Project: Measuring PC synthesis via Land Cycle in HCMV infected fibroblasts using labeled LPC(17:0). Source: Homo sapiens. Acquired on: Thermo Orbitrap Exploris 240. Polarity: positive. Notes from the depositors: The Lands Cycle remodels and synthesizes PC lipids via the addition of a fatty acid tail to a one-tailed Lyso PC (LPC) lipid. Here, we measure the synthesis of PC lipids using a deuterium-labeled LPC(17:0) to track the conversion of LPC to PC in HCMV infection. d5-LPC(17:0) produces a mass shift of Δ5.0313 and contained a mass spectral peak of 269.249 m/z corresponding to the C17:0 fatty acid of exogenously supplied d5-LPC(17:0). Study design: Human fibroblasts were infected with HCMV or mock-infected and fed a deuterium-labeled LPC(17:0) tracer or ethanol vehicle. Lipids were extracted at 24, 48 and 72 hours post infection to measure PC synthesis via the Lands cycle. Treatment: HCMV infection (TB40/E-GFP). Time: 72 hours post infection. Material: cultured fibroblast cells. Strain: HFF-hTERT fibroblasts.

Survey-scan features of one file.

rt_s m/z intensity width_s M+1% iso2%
802 974.947 8.1e5 6 78 26
802 890.853 7.4e5 6 68 20
802 946.880 4.6e5 8 84 38
802 1030.974 3.7e5 6 80 42
802 984.894 3.5e5 13 59 -
802 1373.178 1.4e5 17 - -
802 1375.190 1.4e5 16 59 26
802 860.843 1.3e5 4 65 -
802 932.901 1.2e5 7 39 -
802 1068.990 1.1e5 4 73 -
802 951.835 1.1e5 8 88 -
802 850.786 9.8e4 43 - -
803 895.809 3.3e5 6 67 18
803 750.712 1.7e5 5 54 -
804 978.942 7.6e5 4 64 23
804 857.793 7.1e5 5 67 19
804 922.916 3.7e5 5 73 26
804 950.910 3.5e5 5 76 38
804 565.554 2.7e5 5 38 -
804 894.885 1.9e5 4 73 25
804 964.925 1.5e5 4 80 -
804 1056.989 1.4e5 9 103 50
805 913.820 7.7e5 5 66 24
805 972.895 2.3e5 9 80 45
805 929.794 1.0e5 5 53 -
806 928.869 1.0e5 8 71 -
808 916.869 1.6e5 11 64 -
809 962.947 9.2e5 4 68 18
809 878.853 8.2e5 6 59 19
809 883.809 4.0e5 6 60 20
809 934.880 3.7e5 6 85 32
809 1018.974 2.5e5 6 97 42
809 1000.963 1.4e5 11 70 20
809 920.900 1.0e5 4 70 -
810 948.931 2.1e5 5 71 -
811 848.844 9.3e4 5 55 -
812 860.822 1.7e5 5 72 33
812 781.683 1.2e5 5 70 -
813 960.895 5.0e5 9 78 34
813 1044.989 2.9e5 8 84 50
813 776.728 2.2e5 5 61 20
813 966.853 1.1e5 7 32 -
813 965.851 1.0e5 8 - -
814 904.869 3.8e5 7 66 24
814 988.963 3.6e5 7 69 23
815 909.825 1.8e5 8 61 20
815 950.947 4.0e5 6 64 22
815 922.880 1.2e5 6 61 29
815 1006.974 1.1e5 5 - -
816 986.910 3.5e5 10 - -
816 866.854 3.3e5 6 65 21
816 871.809 2.2e5 4 53 17
818 987.914 2.9e5 10 - -
818 1071.005 1.7e5 6 92 43
818 1032.989 1.3e5 6 93 30
818 930.884 1.0e5 6 71 -
818 1014.979 9.2e4 6 56 -
819 977.966 2.1e5 7 - -
819 948.896 1.5e5 6 79 -
820 897.824 1.6e5 7 74 33
821 892.869 3.3e5 7 59 20
821 976.963 3.3e5 7 - -
822 1059.005 1.2e5 8 104 47
823 974.911 2.1e5 8 69 42
824 918.884 2.0e5 8 80 27
824 752.728 4.8e5 5 58 16
824 757.683 4.2e5 5 62 18
824 369.352 2.5e5 6 31 -
825 836.822 4.4e5 5 68 20
825 1002.978 1.6e5 8 - -
826 923.839 9.9e4 8 - -
827 1003.982 1.2e5 8 - -
827 964.963 2.3e5 5 72 27
827 880.869 2.1e5 5 67 22
827 936.896 1.8e5 5 70 23
827 885.824 1.4e5 4 58 -
827 1020.989 9.9e4 5 80 31
828 1001.930 1.0e5 6 38 -
829 778.744 1.2e5 6 68 21
829 783.699 1.1e5 6 62 -
830 990.979 2.3e5 6 77 26
830 1047.005 1.2e5 7 - -
831 906.885 2.5e5 6 70 22
831 962.910 2.0e5 9 89 -
831 911.839 1.4e5 6 65 26
831 1048.009 1.3e5 6 40 -
834 1073.020 1.4e5 7 79 34
835 932.901 1.2e5 7 67 -
836 988.926 2.4e5 8 66 32
837 766.744 9.3e4 4 47 -
837 850.838 1.1e5 4 55 24
839 978.978 1.3e5 4 64 -
839 894.885 1.1e5 5 64 -
843 1004.994 1.4e5 4 80 31
843 920.900 1.4e5 6 69 31
846 1031.010 1.0e5 5 74 35
848 838.838 9.5e4 5 67 -
849 780.759 3.3e5 5 65 15
849 369.352 1.7e5 6 30 -
850 864.853 3.4e5 5 66 26
